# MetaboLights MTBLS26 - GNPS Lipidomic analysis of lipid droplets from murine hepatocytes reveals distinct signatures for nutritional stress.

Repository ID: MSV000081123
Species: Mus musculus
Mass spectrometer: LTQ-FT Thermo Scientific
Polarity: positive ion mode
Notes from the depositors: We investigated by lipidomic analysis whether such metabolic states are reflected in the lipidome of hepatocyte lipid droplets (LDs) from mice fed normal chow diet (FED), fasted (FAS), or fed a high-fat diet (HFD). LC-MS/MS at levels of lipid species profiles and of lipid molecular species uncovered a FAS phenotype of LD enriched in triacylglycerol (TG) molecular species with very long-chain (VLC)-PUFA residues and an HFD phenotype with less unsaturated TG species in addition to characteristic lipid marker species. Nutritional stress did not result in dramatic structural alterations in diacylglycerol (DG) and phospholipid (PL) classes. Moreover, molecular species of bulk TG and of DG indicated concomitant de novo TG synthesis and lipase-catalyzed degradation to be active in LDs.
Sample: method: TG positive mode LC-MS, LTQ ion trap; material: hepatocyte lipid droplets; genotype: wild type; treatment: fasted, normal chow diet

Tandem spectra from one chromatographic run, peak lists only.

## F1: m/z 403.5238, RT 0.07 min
189.995 8
219.135 4
250.960 6
252.951 5
256.000 3
263.038 6
264.225 6
274.784 5
294.091 3
315.137 4
328.765 4
334.931 100
339.094 8
342.862 4
356.908 23
357.867 4
367.228 6
368.424 8
371.779 4
375.951 8
385.402 15
386.041 9

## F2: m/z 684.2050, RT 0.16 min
221.192 5
225.148 1
267.075 7
281.150 3
325.040 2
341.067 32
355.000 26
358.731 2
428.430 3
428.992 100
444.964 5
666.533 4

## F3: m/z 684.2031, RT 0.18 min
207.219 2
221.141 2
267.109 3
281.126 3
295.215 2
325.004 1
341.069 32
355.063 18
371.044 2
428.941 100
444.875 2
630.178 1
630.761 2
666.772 1

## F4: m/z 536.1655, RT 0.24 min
221.107 2
281.088 60
502.865 44
518.340 22
518.893 100

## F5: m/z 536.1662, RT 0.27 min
221.169 2
281.019 62
298.174 2
298.812 4
502.896 41
511.898 1
517.831 2
518.783 100
519.393 2

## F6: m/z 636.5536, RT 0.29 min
337.099 10
339.287 32
365.309 9
366.182 3
381.364 3
383.273 3
442.831 19
475.322 6
497.000 3
503.144 8
521.328 7
564.746 15
574.231 6
578.364 3
601.426 100
618.273 3
619.397 34
626.868 7

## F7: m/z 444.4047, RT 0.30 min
249.091 2
283.000 2
294.945 5
321.233 8
355.778 8
370.273 2
381.137 5
382.725 11
383.792 16
390.861 6
397.364 2
398.051 20
399.034 29
407.954 4
409.295 21
416.323 6
426.149 21
427.139 100
429.818 3

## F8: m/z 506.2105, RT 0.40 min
214.091 11
222.141 24
281.953 21
283.048 64
284.175 84
416.772 27
424.000 12
434.241 29
438.091 12
456.755 89
459.824 100
460.907 43
461.818 10
464.862 24
471.000 12
482.683 25
488.273 10
489.273 12

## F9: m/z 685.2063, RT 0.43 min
267.004 4
281.080 3
281.993 5
341.103 25
342.107 29
354.888 11
355.400 7
356.052 9
359.686 4
372.054 2
385.326 5
411.339 4
428.973 72
429.966 100
439.322 2
445.818 10
504.057 4
577.980 2
616.907 2
631.454 3
638.650 4
668.006 2

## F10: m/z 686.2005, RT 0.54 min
221.100 4
281.048 3
283.133 2
341.028 30
341.994 29
343.009 54
355.104 19
356.138 8
357.087 13
361.037 2
412.315 7
428.956 79
429.946 45
431.006 100
467.182 1
471.992 7
523.763 3
586.958 3
639.955 2
668.679 2

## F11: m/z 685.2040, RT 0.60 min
209.224 1
221.046 7
267.116 6
281.276 2
324.960 2
326.055 1
341.103 32
342.064 22
355.041 17
356.090 18
359.374 2
411.452 2
428.978 53
430.025 100
439.284 3
551.677 2
616.785 4
624.962 1
651.814 3
655.872 1
667.412 4
668.056 1

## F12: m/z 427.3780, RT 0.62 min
111.088 14
129.142 45
147.089 2
185.102 5
191.219 1
251.098 4
264.967 1
268.808 100
287.081 36
315.102 7
358.887 3
360.048 1
373.729 2
380.840 3
385.373 2
391.144 1
406.780 1
408.892 4
409.497 9
410.326 8

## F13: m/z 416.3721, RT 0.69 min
252.005 5
287.818 1
291.091 1
297.224 2
300.999 5
326.949 3
327.939 30
329.111 12
342.000 1
353.273 1
355.727 1
358.320 2
371.051 100
375.818 1
381.228 3
397.273 1
398.137 16
399.086 17

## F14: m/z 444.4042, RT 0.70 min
245.128 10
269.317 10
282.174 15
283.182 4
300.153 13
313.273 5
323.223 12
328.182 4
337.091 4
357.141 12
358.000 5
381.046 8
385.229 10
386.364 4
399.096 18
402.698 18
408.964 16
423.862 15
425.448 25
427.358 100
428.409 11

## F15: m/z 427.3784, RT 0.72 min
141.054 5
147.001 2
185.063 7
251.248 4
268.940 100
287.023 43
300.952 2
314.957 6
372.962 1
374.136 3
390.827 2
409.272 15
410.174 2

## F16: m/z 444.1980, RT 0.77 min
246.312 10
275.909 6
336.906 10
351.768 11
356.186 21
386.727 5
402.953 14
409.483 56
414.407 15
425.273 5
426.377 25
427.174 100
428.144 12

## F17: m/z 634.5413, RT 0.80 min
337.088 6
367.273 2
371.234 4
413.042 3
421.127 4
463.409 3
580.545 2
589.636 1
598.996 16
599.593 24
617.531 100
618.589 4

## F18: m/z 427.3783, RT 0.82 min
101.106 2
129.043 56
141.169 4
147.195 2
185.140 4
200.221 1
202.826 2
251.267 3
268.170 5
269.020 100
286.989 42
315.186 5
381.183 1
388.687 2
409.385 11

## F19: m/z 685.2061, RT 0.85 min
221.141 5
224.807 3
266.957 5
281.048 1
325.044 1
326.003 2
341.067 23
342.019 39
355.023 9
356.065 19
371.860 1
411.297 6
429.005 49
429.930 100
466.364 2
503.977 4
515.872 2
667.651 3

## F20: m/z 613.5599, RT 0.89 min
221.201 11
222.092 7
268.051 4
269.122 19
284.059 6
286.041 3
314.136 10
342.333 6
355.104 44
356.018 70
357.059 100
358.010 85
367.273 2
370.182 2
372.138 4
416.920 10
417.874 3
452.364 2
578.370 7
595.134 3
595.719 25
596.305 4

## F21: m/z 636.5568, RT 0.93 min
324.182 1
339.201 15
365.223 2
391.091 1
412.965 3
415.091 1
424.405 2
565.089 8
582.704 100
583.402 4
600.235 3
601.609 37
605.485 4
618.081 6
619.394 33

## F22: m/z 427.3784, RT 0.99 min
111.120 16
129.068 66
147.131 3
184.995 4
214.259 4
251.192 3
255.178 6
268.220 4
268.950 100
286.324 1
287.136 40
296.900 3
299.000 2
322.225 1
379.237 1
383.956 2
385.948 1
409.138 18
410.326 1

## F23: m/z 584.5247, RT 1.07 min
311.228 48
397.490 11
437.375 18
510.455 5
549.451 46
560.721 26
562.455 6
566.514 24
567.187 100
568.273 5

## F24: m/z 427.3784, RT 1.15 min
129.167 49
185.134 2
203.035 1
231.044 1
250.906 3
268.863 100
286.948 45
315.095 1
390.992 2
392.405 1
409.325 11
410.183 2

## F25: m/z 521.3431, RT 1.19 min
125.099 1
184.070 75
185.063 17
502.340 5
503.257 100

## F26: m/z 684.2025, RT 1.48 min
207.085 2
221.095 4
266.990 3
281.084 1
284.978 1
294.930 4
325.040 2
340.937 41
354.969 22
371.177 2
428.940 100
445.071 4
666.730 4

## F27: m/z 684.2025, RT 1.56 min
207.081 2
221.091 2
267.051 4
281.121 2
341.070 34
354.986 25
401.136 1
428.965 100
666.418 3

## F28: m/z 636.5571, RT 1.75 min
337.239 24
339.212 38
341.273 2
353.273 2
441.455 3
469.035 6
492.765 5
520.690 6
567.672 6
568.866 6
572.996 10
577.037 6
601.530 78
618.320 5
619.558 100

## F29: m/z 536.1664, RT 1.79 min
281.105 55
502.789 36
503.384 1
518.751 100
519.307 7

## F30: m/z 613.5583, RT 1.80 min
223.108 13
267.016 8
269.002 4
270.310 3
282.313 5
283.332 5
296.998 4
339.227 9
340.273 1
355.049 34
356.033 53
357.060 70
358.068 100
359.180 4
372.017 13
400.455 1
466.453 4
528.684 3
569.867 4
578.614 6
595.726 6
596.440 6

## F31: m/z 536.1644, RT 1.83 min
281.015 56
298.702 5
322.753 3
502.860 47
517.781 4
518.756 100

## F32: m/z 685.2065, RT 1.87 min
222.054 2
266.958 7
281.010 6
282.087 3
285.001 3
326.181 3
341.074 31
342.070 15
354.951 8
356.064 8
411.332 4
413.419 1
428.952 61
429.928 100
439.414 1
446.270 3
534.781 1
551.946 2
578.226 1
666.961 2

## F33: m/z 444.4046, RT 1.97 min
219.273 5
222.044 11
231.046 18
235.132 11
303.182 4
309.236 11
362.779 12
375.952 16
376.906 15
384.091 4
397.676 42
398.975 31
409.210 46
426.091 4
426.656 69
427.417 100

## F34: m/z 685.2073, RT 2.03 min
192.139 2
221.142 8
266.932 6
281.172 3
340.975 25
342.096 41
355.094 19
356.148 25
367.228 2
384.310 2
411.310 4
428.365 2
428.996 56
429.914 100
439.468 4
490.054 2
518.506 2
523.424 4
568.807 3
616.776 5
624.863 2
667.689 5

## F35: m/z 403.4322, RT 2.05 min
189.961 10
217.140 31
226.909 5
250.940 24
259.209 29
293.000 5
314.773 13
328.789 14
334.868 100
335.958 9
343.204 25
344.172 28
345.659 9
347.404 11
356.814 36
360.768 10
361.862 10
364.960 11
368.188 20
382.327 11
385.461 36
386.135 11

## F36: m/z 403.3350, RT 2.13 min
201.145 6
213.229 8
217.043 6
223.222 5
251.133 9
264.873 6
266.953 8
275.219 5
286.958 9
293.315 5
300.229 7
304.041 5
334.899 100
343.050 7
357.766 5
358.857 7
366.865 20
375.414 8
383.059 12
384.455 3
385.089 26
386.099 10

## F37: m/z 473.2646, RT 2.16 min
227.237 17
254.818 5
287.000 6
296.769 16
312.364 5
320.911 18
322.945 11
337.044 15
385.365 23
389.004 21
404.886 99
412.832 20
414.954 15
415.491 15
427.029 100
427.933 56
429.046 13
430.507 19
438.031 28
454.727 6
455.466 29
456.182 20

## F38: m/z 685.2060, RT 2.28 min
221.226 4
267.073 4
268.092 4
280.965 7
282.273 3
284.958 1
340.914 17
341.992 21
355.022 8
356.100 15
358.295 1
385.332 2
411.150 13
429.033 47
429.888 100
439.506 5
446.042 2
480.502 2
520.421 1
551.630 3
577.607 2
667.412 2

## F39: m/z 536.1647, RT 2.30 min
221.221 1
280.996 47
297.122 1
298.355 2
298.862 3
322.968 2
489.825 2
502.765 35
518.786 100

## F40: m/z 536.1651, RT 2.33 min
221.015 1
280.982 49
296.925 2
298.702 5
467.688 3
502.856 34
518.758 100
519.301 7

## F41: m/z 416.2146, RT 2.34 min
119.127 100
120.098 52
127.145 2
133.164 5
145.150 1
258.817 1
260.059 1
276.819 3
278.139 2
280.040 1
295.065 6
296.029 12
327.943 4
345.912 1
370.364 5
371.055 9
398.293 3

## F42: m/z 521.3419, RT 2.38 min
184.067 51
185.194 18
281.160 4
282.000 2
283.114 2
313.243 3
486.179 1
502.565 6
503.264 100
504.915 6

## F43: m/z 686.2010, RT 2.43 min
221.146 5
266.825 3
268.061 6
281.325 2
286.865 3
340.984 17
341.976 14
343.028 20
354.985 10
355.862 2
357.284 10
359.777 2
428.944 31
429.949 49
431.020 100
444.776 2
504.775 3
524.582 2
552.684 2
557.773 2
627.876 2
668.523 3

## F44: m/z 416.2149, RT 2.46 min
109.044 1
118.143 1
119.093 100
120.104 59
127.077 10
128.069 3
202.907 1
252.198 2
277.012 3
278.021 3
279.255 1
280.053 2
295.135 5
296.130 11
327.102 1
328.034 3
347.798 3
369.767 2
370.378 2
371.048 16
398.316 3
399.057 2

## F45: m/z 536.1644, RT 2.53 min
221.086 3
281.003 52
297.011 2
299.122 1
467.860 1
502.802 40
503.406 3
518.769 100

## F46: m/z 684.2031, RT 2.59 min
207.148 2
221.174 3
266.990 5
281.045 3
341.018 31
355.143 13
428.951 100
666.496 3

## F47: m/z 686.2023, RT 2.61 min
191.053 2
241.130 2
267.103 7
268.143 3
268.955 2
282.767 3
341.066 15
342.064 12
343.012 36
355.024 11
357.155 25
358.674 3
365.220 3
384.144 2
386.226 2
429.000 65
429.977 49
431.043 100
441.220 2
559.912 3
578.318 2
669.243 5

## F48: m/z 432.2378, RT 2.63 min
218.995 11
236.182 7
278.909 2
281.051 4
282.968 5
299.322 5
336.129 4
341.963 7
343.135 17
344.179 7
363.775 5
374.412 5
386.040 12
387.174 45
388.320 5
389.958 4
390.682 4
397.364 11
401.955 5
403.831 9
414.053 18
415.079 100

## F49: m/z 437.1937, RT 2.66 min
112.865 1
228.231 4
229.234 2
231.002 3
263.031 5
285.227 2
288.864 1
303.065 100
310.795 2
320.865 1
324.871 2
368.955 12
376.948 1
379.045 2
390.909 26
392.036 52
393.184 4
402.227 2
418.868 2
419.491 5

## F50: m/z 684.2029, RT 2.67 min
207.045 2
221.155 2
281.176 3
295.313 1
298.863 1
324.794 1
341.011 26
355.092 17
358.050 2
428.964 100
445.139 4
576.885 1
578.698 2

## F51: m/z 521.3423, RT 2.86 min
184.050 70
185.029 19
282.158 1
283.143 3
452.651 2
502.198 6
503.255 100
504.917 4

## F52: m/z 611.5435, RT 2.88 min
221.168 7
222.096 3
267.042 7
268.098 5
281.034 10
282.100 5
313.186 2
313.795 1
337.221 1
355.013 75
356.026 100
357.184 3
370.970 3
372.069 8
503.910 1
542.974 1
543.735 1
576.768 1
577.852 4
579.181 1
593.489 5
594.302 4

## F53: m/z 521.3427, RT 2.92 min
184.086 56
185.074 17
281.135 2
282.906 2
453.191 2
502.348 2
503.247 100
504.897 3

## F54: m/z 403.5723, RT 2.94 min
197.875 5
217.040 5
236.045 4
241.000 10
253.091 2
261.142 4
264.909 2
266.913 6
276.996 6
318.952 4
320.874 5
328.838 18
331.047 5
334.817 100
342.859 4
345.031 16
357.045 12
358.271 7
368.409 4
371.420 5
385.277 40
385.809 10

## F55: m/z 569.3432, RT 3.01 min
184.049 59
185.209 13
349.256 1
500.956 1
550.271 10
551.289 100

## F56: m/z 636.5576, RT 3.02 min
261.137 7
337.285 26
339.352 16
340.312 8
369.091 3
374.862 7
394.417 8
430.771 10
475.455 3
509.825 15
550.771 9
552.044 7
560.455 3
565.015 15
567.769 28
568.945 17
573.645 16
578.494 7
582.998 17
586.727 3
601.544 100
619.272 82

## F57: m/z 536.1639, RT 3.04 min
221.192 2
281.013 54
298.925 5
415.123 2
467.870 1
502.358 2
502.877 42
518.780 100

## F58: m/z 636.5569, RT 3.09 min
313.231 6
323.041 6
341.091 2
363.135 8
368.364 2
449.727 2
486.775 4
494.499 7
499.455 2
517.273 2
524.408 6
559.000 2
567.545 2
582.804 13
589.543 8
601.544 100
618.309 5
618.903 12
619.470 52
621.455 3

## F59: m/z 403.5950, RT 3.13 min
164.909 2
173.002 9
190.134 4
192.955 5
203.044 4
250.956 6
257.046 4
266.861 6
269.137 3
295.869 4
304.953 4
318.858 4
334.846 100
335.881 16
345.148 13
357.021 25
361.040 4
368.234 4
376.136 5
382.317 3
385.207 39
385.864 4

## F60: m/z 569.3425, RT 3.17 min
184.069 66
185.027 12
500.671 2
501.584 2
550.324 11
551.321 100

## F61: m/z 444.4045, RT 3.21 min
216.814 18
222.142 8
226.909 4
231.091 4
235.000 3
257.782 9
297.091 4
328.722 16
341.043 9
354.320 12
356.233 10
358.818 4
371.180 19
375.802 65
376.987 21
384.235 21
397.913 21
398.922 23
408.455 3
409.148 35
426.405 65
427.198 100

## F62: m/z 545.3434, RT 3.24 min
184.049 86
185.071 14
337.323 2
484.781 2
526.208 8
527.289 100

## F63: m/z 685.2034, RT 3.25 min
222.194 6
266.739 3
284.960 2
295.099 2
325.099 3
339.229 2
340.953 28
342.011 31
354.993 21
356.058 18
367.242 4
411.453 6
428.991 62
429.959 100
523.452 3
545.053 2
550.129 2
577.727 3
617.078 3
627.105 4
638.912 4
667.822 4
